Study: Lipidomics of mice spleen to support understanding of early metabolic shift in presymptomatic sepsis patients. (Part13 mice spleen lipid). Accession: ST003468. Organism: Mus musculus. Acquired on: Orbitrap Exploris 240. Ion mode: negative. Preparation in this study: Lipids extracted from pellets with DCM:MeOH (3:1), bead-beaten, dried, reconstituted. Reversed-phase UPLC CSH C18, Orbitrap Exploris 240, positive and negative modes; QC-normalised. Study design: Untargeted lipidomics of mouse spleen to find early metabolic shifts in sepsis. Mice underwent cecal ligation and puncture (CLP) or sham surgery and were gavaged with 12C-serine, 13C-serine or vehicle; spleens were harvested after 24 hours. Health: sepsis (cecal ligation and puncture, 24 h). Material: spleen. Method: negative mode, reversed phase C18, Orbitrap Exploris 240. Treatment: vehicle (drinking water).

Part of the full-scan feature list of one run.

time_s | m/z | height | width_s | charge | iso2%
208 | 201.071 | 2.1e5 | 4 | - | -
208 | 741.153 | 2.0e5 | 4 | - | -
208 | 704.025 | 2.0e5 | 3 | - | -
208 | 824.041 | 2.0e5 | 5 | - | -
208 | 965.366 | 1.6e5 | 6 | - | -
208 | 775.970 | 1.6e5 | 3 | - | -
208 | 763.075 | 1.6e5 | 2 | - | -
208 | 744.140 | 1.4e5 | 4 | - | -
209 | 203.087 | 6.8e5 | 4 | - | -
209 | 595.098 | 4.7e5 | 3 | 1 | 37
209 | 769.032 | 4.5e5 | 5 | 1 | 57
209 | 711.070 | 3.7e5 | 7 | 1 | -
209 | 701.028 | 3.6e5 | 4 | - | -
209 | 641.105 | 3.0e5 | 4 | - | -
209 | 640.128 | 2.6e5 | 4 | - | -
209 | 203.074 | 2.3e5 | 5 | - | -
209 | 449.043 | 2.1e5 | 4 | - | -
209 | 773.971 | 1.9e5 | 3 | - | -
209 | 740.079 | 1.7e5 | 6 | - | -
209 | 694.056 | 1.5e5 | 4 | - | -
209 | 770.106 | 2.0e5 | 4 | - | -
209 | 719.966 | 1.4e5 | 4 | - | -
211 | 804.013 | 1.5e5 | 3 | 1 | -
212 | 741.062 | 1.2e6 | 3 | 1 | 48
212 | 785.092 | 7.7e5 | 4 | 1 | 54
212 | 707.076 | 7.5e5 | 4 | 1 | 76
212 | 759.987 | 7.1e5 | 3 | 1 | 80
212 | 795.964 | 3.9e5 | 4 | 1 | 106
212 | 717.104 | 2.3e5 | 4 | 1 | 53
212 | 770.016 | 2.1e5 | 3 | - | -
212 | 734.095 | 1.8e5 | 3 | 1 | 67
212 | 771.018 | 1.8e5 | 3 | 1 | 32
213 | 341.049 | 2.5e5 | 26 | 1 | -
214 | 714.055 | 1.4e5 | 4 | 1 | 74
215 | 700.002 | 4.1e5 | 3 | 1 | 68
215 | 695.130 | 1.6e5 | 3 | 1 | 37
215 | 681.078 | 9.8e5 | 4 | 1 | 37
215 | 689.974 | 4.1e5 | 4 | 1 | 96
215 | 744.050 | 2.7e5 | 7 | 1 | -
215 | 727.122 | 1.8e5 | 5 | - | -
215 | 736.018 | 1.7e5 | 8 | 1 | -
215 | 217.866 | 1.4e5 | 13 | - | -
217 | 255.822 | 1.5e5 | 24 | - | -
217 | 257.819 | 1.5e5 | 13 | - | -
217 | 621.111 | 6.5e5 | 4 | 1 | 26
217 | 640.036 | 2.4e5 | 5 | 1 | 64
218 | 630.007 | 2.8e5 | 4 | 1 | 92
219 | 207.837 | 3.0e5 | 13 | - | -
219 | 219.845 | 5.3e5 | 14 | - | -
219 | 804.013 | 1.5e5 | 5 | 1 | 71
219 | 261.892 | 1.4e5 | 13 | - | -
224 | 830.096 | 1.1e6 | 9 | - | -
224 | 823.062 | 6.5e5 | 10 | 1 | 53
224 | 849.122 | 5.3e5 | 7 | 1 | 67
224 | 773.068 | 4.1e5 | 7 | - | -
224 | 843.061 | 3.7e5 | 7 | - | -
224 | 867.128 | 3.0e5 | 10 | - | -
224 | 507.121 | 7.6e5 | 5 | 1 | -
224 | 521.081 | 6.6e5 | 5 | - | -
224 | 709.169 | 6.2e5 | 4 | 1 | -
224 | 841.173 | 4.3e5 | 6 | 1 | -
224 | 773.142 | 3.8e5 | 7 | - | -
224 | 797.165 | 3.6e5 | 5 | - | -
224 | 856.053 | 3.6e5 | 6 | - | -
224 | 829.054 | 3.6e5 | 4 | - | -
224 | 433.102 | 3.5e5 | 3 | - | -
224 | 878.077 | 3.5e5 | 7 | - | -
224 | 431.104 | 3.4e5 | 5 | - | -
224 | 859.056 | 2.7e5 | 7 | - | -
224 | 771.145 | 2.4e5 | 8 | - | -
225 | 298.047 | 9.7e5 | 4 | - | -
225 | 203.074 | 7.8e5 | 4 | - | -
225 | 754.177 | 7.7e5 | 5 | - | -
225 | 848.008 | 6.0e5 | 11 | - | -
225 | 299.044 | 5.6e5 | 5 | - | -
225 | 783.097 | 5.5e5 | 6 | - | -
225 | 201.071 | 4.4e5 | 5 | - | -
225 | 775.067 | 4.3e5 | 5 | - | -
225 | 857.057 | 4.0e5 | 5 | - | -
225 | 869.051 | 4.0e5 | 9 | - | -
225 | 391.091 | 3.7e5 | 3 | - | -
225 | 868.130 | 3.5e5 | 8 | - | -
225 | 773.184 | 3.2e5 | 4 | - | -
225 | 841.068 | 2.5e5 | 9 | - | -
226 | 763.156 | 6.3e5 | 5 | 1 | 65
226 | 784.098 | 6.0e5 | 3 | 1 | -
226 | 812.101 | 5.9e5 | 4 | 1 | 43
226 | 826.061 | 5.9e5 | 5 | 1 | -
226 | 446.086 | 5.6e5 | 6 | - | -
226 | 831.095 | 5.5e5 | 7 | - | -
226 | 870.047 | 5.4e5 | 9 | 1 | -
226 | 845.058 | 4.7e5 | 5 | 1 | -
226 | 790.175 | 4.3e5 | 4 | - | -
226 | 339.200 | 4.1e5 | 7 | - | -
226 | 317.072 | 4.1e5 | 4 | - | -
226 | 855.054 | 4.1e5 | 5 | - | -
226 | 896.082 | 3.2e5 | 5 | - | -
226 | 834.042 | 2.7e5 | 11 | - | -
226 | 745.118 | 2.6e5 | 5 | - | -
226 | 816.070 | 2.3e5 | 10 | - | -
